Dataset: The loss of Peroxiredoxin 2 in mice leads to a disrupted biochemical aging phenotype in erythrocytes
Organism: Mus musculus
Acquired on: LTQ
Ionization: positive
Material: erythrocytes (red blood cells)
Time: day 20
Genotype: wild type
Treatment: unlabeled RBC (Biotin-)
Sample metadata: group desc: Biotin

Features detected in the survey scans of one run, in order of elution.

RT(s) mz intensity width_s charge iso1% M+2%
353 860.5 4.1e4 2 1 76 -
353 625.8 3.6e4 5 - - -
353 471.4 3.6e4 2 - - -
353 229.2 3.5e4 8 - - -
353 899.6 3.3e4 4 - - -
353 466.3 3.3e4 5 - - -
353 538.4 3.1e4 4 - - -
353 867.2 3.1e4 4 - - -
353 278.3 2.9e4 7 - - -
353 336.3 2.9e4 4 - - -
353 547.4 2.7e4 5 - - -
353 458.4 2.7e4 2 - - -
353 316.2 2.6e4 9 - - -
353 188.1 2.5e4 5 - - -
353 914.2 2.3e4 6 - - -
353 170.1 2.3e4 8 - - -
353 722.1 2.3e4 7 - - -
353 303.2 2.2e4 2 - - -
353 724.1 2.1e4 4 - - -
353 319.3 2.0e4 4 - - -
353 381.3 2.0e4 4 - - -
353 465.2 1.9e4 3 - - -
353 612.1 1.9e4 2 - - -
353 885.3 1.8e4 3 - - -
353 334.3 1.8e4 12 - - -
353 351.5 1.7e4 6 - - -
353 386.3 1.7e4 7 - - -
353 550.0 1.6e4 4 - - -
353 629.3 1.6e4 3 - - -
353 610.1 1.6e4 4 - - -
353 242.3 1.4e4 6 - - -
353 277.1 1.3e4 3 - - -
353 143.2 1.3e4 13 - - -
353 341.4 1.3e4 8 - - -
353 718.3 1.3e4 5 - - -
353 729.1 1.3e4 3 - - -
353 503.4 6.0e4 4 1 44 -
353 510.3 4.9e4 4 1 49 -
353 557.8 4.3e4 2 - - -
353 675.5 4.2e4 4 - - -
353 382.2 3.2e4 13 - - -
353 124.1 2.4e4 12 - - -
353 379.1 2.2e4 2 - - -
353 519.3 1.8e4 5 - - -
353 444.2 1.7e4 5 - - -
353 481.5 1.6e4 2 - - -
353 195.0 4.8e4 10 - - -
353 208.2 4.7e4 14 - - -
353 927.0 4.7e4 4 - - -
353 675.0 4.3e4 3 - - -
353 535.5 3.1e4 3 - - -
353 582.4 2.7e4 2 - - -
353 497.7 2.7e4 4 - - -
353 240.2 2.4e4 10 - - -
353 866.1 2.4e4 3 - - -
353 477.4 2.3e4 4 - - -
353 517.3 2.1e4 6 - - -
353 668.5 1.7e4 4 - - -
353 519.7 1.6e4 4 - - -
354 794.9 5.1e4 4 - - -
354 405.5 5.0e4 3 - - -
354 928.9 3.8e4 3 - - -
354 464.1 3.2e4 3 - - -
354 520.2 3.1e4 3 - - -
354 492.5 3.0e4 2 - - -
354 493.3 2.4e4 6 - - -
354 403.4 2.2e4 8 - - -
354 756.6 2.2e4 6 - - -
354 513.3 2.0e4 3 - - -
354 400.8 1.6e4 4 - - -
354 635.9 1.1e4 4 - - -
354 842.5 5.1e4 2 1 35 -
354 404.5 4.9e4 3 - - -
354 429.2 4.7e4 2 - - -
354 840.5 4.2e4 2 - - -
354 430.6 3.9e4 3 - - -
354 909.2 2.7e4 4 - - -
354 507.3 2.0e4 2 - - -
354 338.4 1.9e4 3 - - -
354 793.0 1.9e4 3 - - -
354 244.2 1.6e4 3 - - -
354 434.2 1.6e4 4 - - -
354 883.0 1.3e4 4 - - -
354 646.6 1.3e4 2 - - -
354 462.4 1.2e4 2 - - -
355 777.5 3.5e4 2 1 59 -
355 776.8 3.3e4 3 - - -
355 486.3 2.2e4 2 - - -
355 875.8 2.0e4 4 - - -
355 920.5 1.5e4 2 - - -
355 253.2 1.5e4 4 - - -
355 534.4 1.1e4 3 - - -
355 371.2 2.3e4 1 - - -
355 429.7 1.8e4 2 - - -
355 296.2 1.7e4 4 - - -
355 194.2 1.5e4 3 - - -
355 118.2 1.1e4 5 - - -
356 389.1 4.3e4 2 - - -
356 929.5 1.7e4 2 - - -
356 267.2 1.3e4 3 - - -
356 303.1 1.3e4 3 - - -
356 247.2 1.3e4 6 - - -
356 643.3 2.7e4 3 - - -
356 226.2 1.2e4 4 - - -
356 548.2 1.6e4 2 - - -
356 131.2 1.5e4 3 - - -
356 250.3 1.5e4 5 - - -
356 400.3 1.2e4 3 - - -
356 343.3 1.1e4 4 - - -
357 410.8 6.6e4 3 - - -
357 416.5 1.9e4 3 - - -
357 956.4 1.7e4 2 - - -
357 214.1 1.3e4 5 - - -
357 833.3 1.1e4 4 - - -
357 868.6 2.7e4 3 - - -
357 215.1 1.8e4 6 - - -
358 148.3 2.1e4 6 - - -
358 663.9 1.5e4 4 - - -
358 917.4 1.5e4 2 - - -
358 663.4 2.1e4 6 - - -
358 664.5 1.9e4 3 - - -
358 309.3 1.6e4 3 - - -
358 162.1 1.3e4 4 - - -
358 262.0 1.3e4 3 - - -
358 235.1 1.1e4 3 - - -
358 384.3 6.3e4 2 - - -
359 431.4 4.3e4 2 - - -
359 375.4 1.9e4 5 - - -
359 423.1 1.6e4 2 - - -
359 745.7 1.6e4 4 - - -
359 656.7 1.5e4 2 - - -
359 957.1 1.3e4 3 - - -
359 366.4 1.2e4 5 - - -
359 463.5 1.1e4 3 - - -
359 890.7 1.1e4 4 - - -
359 829.0 7.6e4 2 - - -
359 840.5 6.0e4 2 - - -
359 824.5 4.4e4 3 - - -
359 439.3 3.8e4 3 - - -
359 433.3 3.3e4 3 - - -
359 479.2 3.2e4 3 - - -
359 822.4 3.1e4 4 - - -
359 505.4 2.0e4 2 - - -
359 376.3 1.7e4 2 - - -
359 610.0 1.6e4 3 - - -
359 274.3 1.6e4 2 - - -
360 496.6 8.4e4 1 - - -
360 731.7 7.4e4 3 1 41 -
360 772.7 6.5e4 3 - - -
360 837.1 5.0e4 3 - - -
360 647.3 3.4e4 3 - - -
360 287.4 2.8e4 2 - - -
360 770.6 2.6e4 2 - - -
360 144.3 1.9e4 3 - - -
360 797.5 7.9e4 3 - - -
360 523.8 5.0e4 4 - - -
360 794.5 4.7e4 3 - - -
360 862.8 3.9e4 1 - - -
360 975.5 3.5e4 4 - - -
360 469.1 2.9e4 3 - - -
360 876.3 2.5e4 4 - - -
360 525.5 2.3e4 5 - - -
360 609.2 2.0e4 2 - - -
361 866.4 3.6e4 3 - - -
361 331.5 2.7e4 4 - - -
361 327.3 2.2e4 4 - - -
361 856.4 1.9e4 5 - - -
361 799.9 7.9e4 3 - - -
361 622.0 5.8e4 2 - - -
361 796.6 4.1e4 3 - - -
361 612.1 4.1e4 3 - - -
361 847.8 3.4e4 2 - - -
361 718.2 3.3e4 4 - - -
361 851.9 3.1e4 3 - - -
361 705.6 7.9e4 2 - - -
361 740.6 6.4e4 3 - - -
361 730.3 3.9e4 3 - - -
361 509.5 2.8e4 6 - - -
361 904.2 2.2e4 4 - - -
361 591.5 2.0e4 8 - - -
362 772.6 8.7e4 2 1 31 -
362 832.8 5.9e4 3 - - -
362 774.6 4.6e4 2 - - -
362 677.5 3.8e4 3 - - -
362 484.6 3.5e4 2 - - -
362 872.9 3.4e4 4 - - -
362 754.6 2.9e4 3 - - -
362 891.1 2.6e4 3 - - -
362 551.2 2.3e4 2 - - -
362 460.2 2.2e4 4 - - -
362 485.3 4.2e4 4 - - -
362 459.3 3.3e4 5 - - -
362 517.6 3.1e4 2 - - -
362 511.0 2.6e4 4 - - -
362 831.9 2.6e4 3 - - -
362 301.3 2.4e4 4 - - -
362 617.5 1.7e4 4 - - -
362 326.4 1.6e4 7 - - -
362 463.1 1.2e4 2 - - -
363 835.3 8.7e4 5 - - -
363 440.2 6.5e4 3 - - -
363 528.2 4.8e4 5 - - -
363 497.3 2.9e4 7 - - -
363 663.9 2.7e4 8 - - -
363 771.7 2.6e4 1 - - -
363 507.5 2.5e4 3 - - -
363 757.0 2.5e4 2 - - -
363 499.3 1.3e4 4 - - -
363 610.7 1.2e4 3 - - -
363 364.5 5.5e4 4 1 30 -
363 528.6 5.0e4 4 1 53 -
363 216.1 2.3e4 2 - - -
363 682.3 2.1e4 2 - - -
363 522.5 1.9e4 3 - - -
363 372.3 1.8e4 3 - - -
363 245.4 1.8e4 3 - - -
363 637.0 1.5e4 3 - - -
363 596.5 1.5e4 2 - - -
363 291.2 1.4e4 2 - - -
363 535.2 1.1e4 3 - - -
363 893.5 1.1e4 3 - - -
363 323.3 4.2e4 4 - - -
363 781.6 3.5e4 4 - - -
363 387.4 3.0e4 7 - - -
363 524.4 3.0e4 4 - - -
363 329.3 2.5e4 2 - - -
363 605.5 2.1e4 5 - - -
363 608.5 2.0e4 4 - - -
363 132.2 1.5e4 3 - - -
364 129.1 5.1e4 6 - - -
364 133.1 4.0e4 3 - - -
364 663.1 3.8e4 9 - - -
364 763.8 3.1e4 1 - - -
364 287.2 2.7e4 3 - - -
364 639.2 2.6e4 3 - - -
364 343.6 2.1e4 2 - - -
364 526.4 2.1e4 5 - - -
364 627.5 1.9e4 3 - - -
364 270.2 1.9e4 2 - - -
364 319.1 1.7e4 3 - - -
364 222.1 1.7e4 2 - - -
364 665.6 1.6e4 2 - - -
364 670.2 1.5e4 3 - - -
364 578.9 1.4e4 3 - - -
364 714.6 1.3e4 3 - - -
364 131.2 1.2e4 4 - - -
364 695.2 1.0e4 3 - - -
364 836.3 8.8e4 3 - - -
364 720.5 8.3e4 3 1 51 -
364 844.5 3.6e4 6 - - -
364 330.1 3.3e4 2 - - -
364 683.4 2.7e4 4 - - -
364 489.3 2.2e4 5 - - -
364 337.5 2.1e4 4 - - -
364 769.5 2.0e4 4 1 67 -
364 600.5 1.9e4 4 - - -
364 718.6 1.9e4 6 - - -
364 552.4 1.1e4 4 - - -
365 130.2 5.9e4 9 - - -
365 876.1 3.9e4 3 - - -
365 723.9 2.1e4 2 - - -
365 230.2 2.1e4 2 - - -
365 917.9 2.0e4 2 - - -
365 310.0 2.0e4 8 - - -
365 572.4 1.7e4 2 - - -
365 134.2 1.7e4 3 - - -
365 983.5 1.5e4 4 - - -
365 777.4 1.4e4 3 - - -
365 282.4 1.4e4 3 - - -
365 260.1 1.3e4 3 - - -
365 955.6 1.1e4 2 - - -
365 835.7 7.3e4 4 - - -
365 861.1 2.7e4 2 1 74 -
365 220.1 2.2e4 4 - - -
365 228.1 1.7e4 5 - - -
365 258.2 1.4e4 8 - - -
365 371.5 1.4e4 3 - - -
365 316.3 1.2e4 4 - - -
365 513.2 1.1e4 4 - - -
366 406.2 4.4e4 2 - - -
366 384.5 4.1e4 5 - - -
366 148.3 3.9e4 4 - - -
366 673.9 2.9e4 6 - - -
366 722.4 2.8e4 4 - - -
366 888.4 2.7e4 5 - - -
366 920.9 2.3e4 2 - - -
366 344.3 2.1e4 6 - - -
366 335.2 1.6e4 3 - - -
366 380.2 1.6e4 3 - - -
366 712.2 1.5e4 3 - - -
366 339.1 1.2e4 3 - - -
366 451.1 1.0e4 6 - - -
366 468.0 7.2e4 2 - - -
366 817.8 6.7e4 4 - - -
366 833.0 5.4e4 3 - - -
366 413.3 4.7e4 3 - - -
366 393.3 3.8e4 4 - - -
366 336.9 3.6e4 9 - - -
366 850.5 3.4e4 2 1 31 -
366 587.2 3.3e4 4 - - -
366 447.3 3.3e4 3 - - -
366 849.6 2.8e4 3 - - -
366 623.6 2.7e4 3 - - -
366 389.4 2.5e4 8 - - -
366 373.4 2.4e4 4 - - -
366 884.4 2.4e4 3 - - -
366 520.4 2.3e4 4 - - -
366 925.8 2.1e4 4 - - -
366 523.4 2.0e4 6 - - -
366 312.1 2.0e4 5 - - -
366 253.2 1.9e4 6 - - -
366 622.3 1.9e4 3 - - -
366 704.4 1.9e4 5 - - -
366 857.8 1.9e4 3 - - -
366 386.4 1.9e4 9 - - -
366 900.4 1.8e4 3 - - -
366 306.0 1.8e4 3 - - -
366 867.6 1.7e4 4 - - -
366 315.1 1.5e4 4 - - -
366 556.4 1.3e4 4 - - -
366 116.2 1.3e4 9 - - -
366 833.6 8.7e4 2 - - -
366 328.8 7.6e4 7 - - -
366 832.5 7.5e4 2 - - -
366 439.5 5.0e4 2 - - -
366 323.5 3.8e4 11 - - -
366 842.3 3.8e4 4 - - -
366 542.4 3.8e4 5 - - -
366 160.4 3.7e4 7 - - -
366 217.2 3.5e4 10 - - -
366 502.7 3.3e4 5 - - -
366 264.1 2.6e4 3 - - -
366 796.6 2.6e4 2 - - -
366 448.3 2.5e4 5 - - -
366 533.4 2.5e4 6 - - -
366 343.2 2.3e4 3 - - -
366 717.6 2.2e4 5 - - -
366 430.1 2.1e4 4 - - -
366 493.0 1.9e4 4 - - -
366 923.6 1.7e4 6 - - -
366 725.6 1.6e4 4 - - -
366 404.2 1.5e4 3 - - -
366 678.4 1.5e4 3 - - -
366 584.1 1.5e4 5 - - -
366 548.1 1.3e4 3 - - -
367 818.6 8.8e4 5 - - -
367 326.7 6.8e4 6 - - -
367 646.8 5.5e4 3 1 44 -
367 504.5 3.9e4 6 - - -
367 509.9 3.7e4 2 - - -
367 362.2 3.5e4 7 - - -
367 845.6 3.0e4 4 - - -
367 257.2 2.9e4 4 - - -
367 870.6 2.4e4 3 - - -
367 854.4 2.2e4 4 - - -
367 519.3 1.9e4 2 - - -
367 952.0 1.5e4 5 - - -
367 984.9 1.4e4 4 - - -
367 908.6 1.1e4 4 - - -
367 203.0 7.6e4 13 - - -
367 828.6 7.0e4 5 - - -
367 390.5 4.4e4 7 - - -
367 681.1 4.4e4 3 - - -
367 896.4 3.9e4 8 1 70 -
367 850.0 3.8e4 3 1 82 -
367 231.1 2.9e4 3 - - -
367 305.0 2.6e4 3 - - -
367 241.1 2.2e4 2 - - -
367 340.7 2.0e4 4 - - -
367 720.9 1.9e4 4 - - -
367 499.3 1.9e4 7 - - -
367 702.9 1.8e4 2 - - -
367 232.9 1.5e4 3 - - -
367 143.2 1.4e4 6 - - -
368 586.1 6.7e4 4 - - -
368 681.9 6.1e4 3 - - -
368 399.2 5.2e4 10 - - -
368 449.9 3.2e4 5 - - -
368 232.1 3.0e4 10 - - -
368 840.7 3.0e4 7 - - -
368 852.3 2.9e4 3 - - -
368 662.0 2.6e4 8 - - -
368 837.4 2.2e4 7 - - -
368 289.2 2.1e4 9 - - -
368 381.3 1.9e4 4 - - -
368 652.3 1.9e4 4 - - -
368 347.2 1.6e4 4 - - -
368 444.3 1.5e4 5 - - -
368 146.3 1.1e4 4 - - -
368 330.8 7.5e4 5 - - -
368 804.0 6.7e4 5 - - -
368 392.1 5.8e4 16 - - -
368 306.5 5.6e4 4 - - -
368 848.1 4.8e4 4 - - -
368 484.3 3.8e4 3 - - -
368 332.8 3.6e4 8 - - -
368 298.2 3.2e4 5 - - -
368 422.2 2.3e4 3 - - -
368 211.0 2.3e4 6 - - -
368 308.9 2.1e4 5 - - -
